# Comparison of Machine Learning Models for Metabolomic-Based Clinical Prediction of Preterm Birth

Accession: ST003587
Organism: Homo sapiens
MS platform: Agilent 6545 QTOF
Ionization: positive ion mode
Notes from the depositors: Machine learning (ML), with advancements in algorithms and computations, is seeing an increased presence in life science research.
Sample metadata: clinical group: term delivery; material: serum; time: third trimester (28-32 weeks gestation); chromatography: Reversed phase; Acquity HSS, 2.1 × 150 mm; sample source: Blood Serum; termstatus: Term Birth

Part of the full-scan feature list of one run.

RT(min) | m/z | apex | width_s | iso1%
11.24 | 366.207 | 2.0e3 | 3 | 22
11.24 | 489.320 | 5.9e2 | 11 | -
11.27 | 577.874 | 1.6e3 | 12 | -
11.28 | 349.177 | 9.7e2 | 4 | -
11.29 | 672.433 | 9.7e2 | 14 | -
11.30 | 391.187 | 9.4e2 | 10 | -
11.30 | 581.365 | 1.8e3 | 3 | 35
11.30 | 385.168 | 1.1e3 | 4 | -
11.30 | 211.112 | 8.8e2 | 5 | -
11.30 | 672.934 | 6.3e2 | 14 | 57
11.31 | 439.188 | 2.0e3 | 3 | 24
11.31 | 753.438 | 9.8e2 | 3 | 49
11.31 | 507.327 | 6.2e2 | 4 | -
11.31 | 595.345 | 9.5e2 | 3 | -
11.31 | 504.350 | 9.0e2 | 4 | -
11.31 | 531.289 | 6.3e2 | 3 | -
11.32 | 669.955 | 6.1e2 | 13 | -
11.33 | 532.383 | 2.3e3 | 4 | 31
11.34 | 460.300 | 2.9e3 | 11 | 14
11.34 | 457.822 | 1.2e3 | 10 | 59
11.34 | 321.239 | 9.1e2 | 5 | -
11.34 | 464.829 | 6.3e2 | 10 | -
11.34 | 553.384 | 9.2e2 | 12 | -
11.35 | 555.861 | 1.4e3 | 12 | -
11.36 | 467.307 | 1.8e3 | 9 | 47
11.36 | 460.801 | 1.3e3 | 10 | -
11.37 | 555.360 | 2.7e3 | 11 | 23
11.37 | 552.882 | 1.4e3 | 11 | 24
11.38 | 650.922 | 7.6e2 | 13 | -
11.39 | 707.490 | 9.9e2 | 9 | 39
11.39 | 647.942 | 6.7e2 | 14 | 79
11.40 | 650.420 | 1.1e3 | 11 | -
11.42 | 361.177 | 1.5e3 | 8 | 23
11.44 | 533.849 | 1.1e3 | 14 | -
11.44 | 438.286 | 1.0e3 | 3 | 40
11.44 | 313.213 | 7.3e2 | 6 | -
11.45 | 605.422 | 7.5e2 | 6 | -
11.45 | 502.336 | 6.6e2 | 3 | -
11.45 | 474.305 | 6.7e2 | 2 | -
11.46 | 479.261 | 3.1e3 | 3 | 22
